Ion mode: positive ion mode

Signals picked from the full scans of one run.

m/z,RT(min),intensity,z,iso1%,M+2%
610.619,17.41,1.2e2,-,-,-
538.523,17.42,1.8e2,1,52,-
759.231,17.42,1.6e2,-,-,-
615.513,17.42,1.5e2,-,-,-
636.640,17.42,1.4e2,-,-,-
438.387,17.42,1.2e2,-,-,-
552.537,17.43,1.9e2,-,-,-
702.560,17.43,1.6e2,-,-,-
600.509,17.43,1.6e2,-,-,-
576.533,17.43,1.5e2,-,-,-
590.561,17.44,1.6e2,-,-,-
860.681,17.44,1.5e2,1,57,26
686.619,17.44,1.2e2,-,-,-
563.511,17.44,1.4e2,-,-,-
520.475,17.44,1.3e2,-,-,-
688.549,17.44,1.2e2,-,-,-
571.475,17.45,1.4e2,-,-,-
760.232,17.45,1.3e2,-,-,-
522.501,17.45,1.3e2,-,-,-
642.561,17.45,1.2e2,-,-,-
816.650,17.46,1.9e2,1,58,-
700.600,17.46,1.6e2,-,-,-
634.620,17.46,1.4e2,-,-,-
758.230,17.47,2.0e2,-,-,-
606.586,17.47,1.8e2,-,-,-
772.622,17.48,2.5e2,1,49,-
445.320,17.48,1.4e2,-,-,-
512.418,17.49,1.5e2,-,-,-
658.523,17.49,1.4e2,-,-,-
728.595,17.50,2.7e2,1,51,-
438.387,17.50,1.3e2,-,-,-
684.210,17.50,7.0e2,1,63,55
698.226,17.51,2.6e2,1,66,57
699.600,17.51,1.6e2,-,-,-
684.574,17.52,3.0e2,1,56,-
594.584,17.52,1.9e2,-,-,-
538.525,17.52,1.7e2,-,-,-
608.608,17.52,1.6e2,-,-,-
632.604,17.52,1.4e2,-,-,-
551.509,17.52,1.4e2,-,-,-
689.534,17.52,1.2e2,1,50,-
602.547,17.53,1.4e2,-,-,-
548.504,17.53,1.3e2,-,-,-
565.537,17.53,1.3e2,-,-,-
641.547,17.54,1.5e2,-,-,-
508.474,17.54,1.3e2,-,-,-
640.546,17.55,2.9e2,1,53,-
656.563,17.55,1.3e2,-,-,-
592.572,17.55,1.8e2,-,-,-
507.456,17.55,1.4e2,-,-,-
636.635,17.55,1.3e2,-,-,-
596.513,17.56,2.3e2,-,-,-
614.499,17.56,1.9e2,-,-,-
550.528,17.56,1.7e2,-,-,-
601.502,17.56,1.6e2,-,-,-
615.520,17.56,1.5e2,-,-,-
562.530,17.56,1.4e2,-,-,-
566.541,17.57,2.1e2,-,-,-
597.515,17.57,1.5e2,-,-,-
552.513,17.58,2.6e2,-,-,-
600.508,17.58,1.8e2,-,-,-
508.470,17.58,1.8e2,-,-,-
634.604,17.58,1.7e2,-,-,-
576.542,17.58,1.6e2,-,-,-
588.538,17.58,1.2e2,-,-,-
102.129,17.59,2.0e2,-,-,-
522.488,17.59,1.7e2,-,-,-
513.420,17.60,1.9e2,-,-,-
557.454,17.60,1.6e2,-,-,-
684.589,17.60,1.4e2,-,-,-
146.981,17.61,3.5e2,-,-,-
469.397,17.61,1.7e2,-,-,-
510.487,17.61,1.4e2,-,-,-
445.325,17.61,2.1e2,1,42,-
273.168,17.61,1.3e2,-,-,-
523.483,17.61,1.2e2,-,-,-
401.289,17.62,2.4e2,1,30,-
357.263,17.63,2.1e2,-,-,-
608.600,17.64,1.7e2,-,-,-
580.572,17.65,1.8e2,-,-,-
538.526,17.66,1.5e2,-,-,-
776.236,17.66,1.5e2,-,-,-
542.443,17.66,1.5e2,-,-,-
777.239,17.66,1.4e2,1,76,36
791.258,17.66,1.2e2,-,-,-
531.437,17.67,1.6e2,-,-,-
790.256,17.67,1.5e2,-,-,-
686.596,17.67,1.4e2,-,-,-
445.329,17.68,1.7e2,-,-,-
572.451,17.68,1.6e2,-,-,-
571.482,17.68,1.5e2,-,-,-
562.522,17.70,1.6e2,-,-,-
634.617,17.70,1.6e2,-,-,-
496.456,17.70,1.6e2,-,-,-
601.509,17.70,1.4e2,-,-,-
273.170,17.70,1.3e2,-,-,-
560.499,17.70,1.3e2,-,-,-
487.385,17.71,1.5e2,-,-,-
543.459,17.71,1.4e2,-,-,-
575.525,17.71,1.3e2,-,-,-
587.510,17.71,1.3e2,-,-,-
584.501,17.71,1.2e2,-,-,-
506.460,17.71,1.2e2,-,-,-
454.383,17.72,2.2e2,-,-,-
620.608,17.72,1.6e2,-,-,-
604.567,17.72,1.6e2,-,-,-
648.629,17.72,1.5e2,-,-,-
561.501,17.72,1.3e2,-,-,-
566.551,17.72,1.8e2,-,-,-
519.459,17.72,1.5e2,-,-,-
508.479,17.72,1.4e2,-,-,-
629.546,17.72,1.3e2,-,-,-
410.354,17.73,1.9e2,-,-,-
357.262,17.73,1.6e2,-,-,-
576.541,17.73,1.6e2,-,-,-
536.509,17.73,1.5e2,-,-,-
574.522,17.73,1.4e2,-,-,-
656.574,17.73,1.3e2,-,-,-
517.438,17.73,1.3e2,-,-,-
612.540,17.73,1.3e2,-,-,-
523.490,17.73,1.3e2,-,-,-
631.550,17.73,1.3e2,-,-,-
509.478,17.73,1.2e2,-,-,-
614.513,17.74,2.1e2,-,-,-
607.563,17.74,1.7e2,-,-,-
600.506,17.74,1.6e2,-,-,-
632.600,17.74,1.4e2,-,-,-
524.506,17.74,1.4e2,-,-,-
473.371,17.74,1.3e2,-,-,-
482.423,17.75,1.8e2,-,-,-
538.529,17.75,1.4e2,-,-,-
424.367,17.75,1.4e2,-,-,-
505.440,17.75,1.4e2,-,-,-
534.496,17.75,1.4e2,-,-,-
684.599,17.75,1.3e2,-,-,-
545.472,17.75,1.3e2,-,-,-
515.435,17.75,1.3e2,-,-,-
601.520,17.76,1.5e2,-,-,-
535.488,17.76,1.5e2,-,-,-
556.455,17.76,1.4e2,-,-,-
549.506,17.76,1.4e2,-,-,-
594.596,17.76,1.4e2,-,-,-
636.638,17.76,1.3e2,-,-,-
548.513,17.77,1.5e2,-,-,-
608.608,17.77,1.4e2,-,-,-
396.336,17.77,1.4e2,-,-,-
602.555,17.77,1.4e2,-,-,-
560.512,17.77,1.3e2,-,-,-
543.449,17.77,1.2e2,-,-,-
572.468,17.77,2.1e2,-,-,-
552.543,17.77,1.7e2,-,-,-
557.465,17.77,1.5e2,-,-,-
588.541,17.77,1.4e2,-,-,-
537.507,17.77,1.4e2,-,-,-
475.396,17.77,1.3e2,-,-,-
495.457,17.77,1.2e2,-,-,-
465.411,17.77,1.2e2,-,-,-
498.406,17.78,1.8e2,-,-,-
489.410,17.78,1.4e2,-,-,-
487.391,17.78,1.4e2,-,-,-
491.432,17.78,1.3e2,-,-,-
513.428,17.79,1.4e2,-,-,-
547.494,17.79,1.3e2,-,-,-
477.413,17.79,1.3e2,-,-,-
486.826,17.80,4.1e2,-,-,-
103.958,17.80,2.2e2,-,-,-
527.854,17.80,2.0e2,-,-,-
490.816,17.81,2.2e3,-,-,-
449.793,17.81,1.0e3,-,-,-
467.805,17.81,6.9e2,-,-,-
488.825,17.81,5.4e2,-,-,-
494.814,17.81,4.6e2,-,-,-
338.873,17.82,9.4e2,-,-,-
102.509,17.82,7.0e2,-,-,-
190.980,17.82,6.8e2,-,-,-
103.508,17.82,4.5e2,-,-,-
123.957,17.82,3.8e2,-,-,-
152.954,17.82,3.3e2,-,-,-
194.980,17.82,3.3e2,-,-,-
104.508,17.82,3.2e2,-,-,-
107.963,17.82,3.0e2,-,-,-
171.988,17.82,2.7e2,-,-,-
109.963,17.82,2.1e2,-,-,-
115.968,17.82,1.4e2,-,-,-
104.010,17.82,1.3e2,-,-,-
141.923,17.83,5.7e2,-,-,-
143.922,17.83,3.9e2,-,-,-
421.800,17.83,1.2e2,-,-,-
223.991,17.83,2.4e2,-,-,-
144.984,17.84,3.1e2,-,-,-
284.840,17.84,1.4e2,-,-,-
131.932,17.85,3.6e2,-,-,-
294.858,17.86,1.6e2,-,-,-
158.005,17.87,1.4e2,-,-,-
300.896,17.87,1.3e2,-,-,-
110.019,17.88,4.4e2,-,-,-
285.856,17.88,1.3e2,-,-,-
295.879,17.89,1.9e2,-,-,-
303.883,17.89,1.4e2,-,-,-
149.955,17.90,3.6e2,-,-,-
128.953,17.90,2.8e2,-,-,-
151.953,17.90,2.2e2,-,-,-
297.882,17.92,1.3e2,-,-,-
158.961,17.93,6.9e2,-,-,-
408.790,17.93,1.3e2,-,-,-
130.968,17.94,3.5e2,-,-,-
258.886,17.94,3.3e2,-,-,-
111.978,17.94,2.2e2,-,-,-
295.883,17.94,1.8e2,-,-,-
159.970,17.96,1.6e2,-,-,-
154.990,17.98,4.3e2,-,-,-
295.888,17.98,1.6e2,-,-,-
139.966,17.99,1.3e2,-,-,-
363.791,18.01,1.3e2,-,-,-
113.960,18.02,8.3e2,-,-,-
287.889,18.02,3.4e2,1,15,11
142.964,18.02,1.4e2,-,-,-
141.955,18.03,9.1e2,-,-,-
246.864,18.05,2.8e2,1,13,7
111.971,18.11,1.2e2,-,-,-
